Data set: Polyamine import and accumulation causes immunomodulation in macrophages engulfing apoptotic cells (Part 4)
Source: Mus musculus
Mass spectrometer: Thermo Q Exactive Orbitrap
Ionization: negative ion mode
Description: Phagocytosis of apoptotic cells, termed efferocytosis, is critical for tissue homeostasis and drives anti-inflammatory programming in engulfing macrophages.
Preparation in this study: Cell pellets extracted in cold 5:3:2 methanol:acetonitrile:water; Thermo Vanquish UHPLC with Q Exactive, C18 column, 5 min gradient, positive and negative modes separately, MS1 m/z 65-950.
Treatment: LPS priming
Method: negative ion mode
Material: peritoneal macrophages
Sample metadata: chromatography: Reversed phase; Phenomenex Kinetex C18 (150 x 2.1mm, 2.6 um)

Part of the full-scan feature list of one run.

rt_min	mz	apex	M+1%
0.68	480.990	1.7e5	-
0.68	124.000	1.5e5	-
0.69	112.984	7.4e6	-
0.69	291.007	4.6e6	7
0.69	373.010	3.4e6	10
0.69	209.004	3.3e6	5
0.69	276.991	2.0e6	6
0.69	358.995	1.8e6	-
0.69	455.013	1.7e6	12
0.69	469.029	1.4e6	11
0.69	263.012	1.3e6	7
0.69	440.997	1.1e6	-
0.69	194.988	9.8e5	-
0.69	331.000	9.4e5	9
0.69	537.016	9.3e5	-
0.69	166.993	9.3e5	3
0.69	413.003	4.8e5	10
0.69	246.981	4.0e5	-
0.69	316.984	4.0e5	7
0.69	113.979	3.3e5	-
0.69	560.977	3.1e5	18
0.69	410.987	3.1e5	10
0.69	398.987	3.0e5	-
0.69	234.981	2.6e5	-
0.69	478.974	2.6e5	14
0.69	492.990	2.6e5	14
0.69	232.965	2.5e5	-
0.69	495.006	2.5e5	-
0.69	642.981	2.3e5	13
0.69	546.962	2.2e5	-
0.69	574.993	2.0e5	-
0.69	509.021	2.0e5	-
0.69	382.956	1.8e5	-
0.69	724.984	1.7e5	-
0.69	628.965	1.7e5	18
0.69	314.968	1.7e5	-
0.69	710.968	1.6e5	-
0.69	152.977	2.3e5	-
0.75	141.015	4.4e7	-
0.75	126.995	1.8e5	-
0.78	141.015	3.8e7	-
0.81	141.015	3.8e7	-
0.81	523.000	7.2e5	14
0.81	619.019	4.6e5	18
0.81	605.004	3.8e5	-
0.81	701.022	2.4e5	20
0.81	552.990	1.7e5	-
0.83	687.007	2.5e5	-
0.83	126.995	1.5e5	-
0.83	494.969	1.5e5	-
0.84	508.985	3.7e5	17
0.85	141.015	3.5e7	-
0.85	426.982	4.4e5	9
0.85	590.988	2.3e5	16
0.85	672.992	1.6e5	21
0.85	388.984	2.6e5	-
0.85	320.997	2.2e5	-
0.85	470.987	1.9e5	-
0.86	156.990	3.9e5	4
0.86	306.981	1.9e5	12
0.86	344.979	6.8e5	-
0.86	374.968	1.5e5	-
0.87	262.976	6.8e5	6
0.87	412.966	1.7e5	10
0.88	330.963	2.8e5	9
0.89	113.988	1.7e5	-
0.90	180.972	3.9e5	3
0.90	248.960	3.6e5	-
0.91	116.927	1.4e6	-
0.91	300.953	1.5e5	-
0.92	84.989	1.0e6	-
0.92	152.977	5.4e5	-
0.92	220.965	2.8e5	-
0.92	302.968	2.4e5	8
0.92	232.965	2.2e5	-
0.92	354.924	1.8e5	-
0.92	288.953	2.4e5	-
0.92	258.942	1.6e5	-
0.93	102.955	3.3e5	-
0.93	286.937	3.0e5	-
0.94	218.949	6.6e5	-
0.94	190.954	2.9e5	-
0.96	96.968	7.1e5	-
0.96	164.956	2.1e5	-
0.98	83.023	1.7e6	-
1.04	83.024	1.8e6	-
1.04	112.984	4.6e6	-
1.04	103.013	1.1e6	-
1.04	84.989	8.8e5	-
1.04	72.008	3.7e5	-
1.05	83.023	1.8e6	-
1.10	141.015	2.9e6	-
1.10	116.927	2.0e6	-
1.10	83.023	1.9e6	-
1.10	103.013	1.2e6	-
1.10	68.013	5.9e5	4
1.10	82.028	2.3e5	-
1.10	162.967	1.9e5	-
1.14	112.984	4.1e6	-
1.16	84.989	7.4e5	-
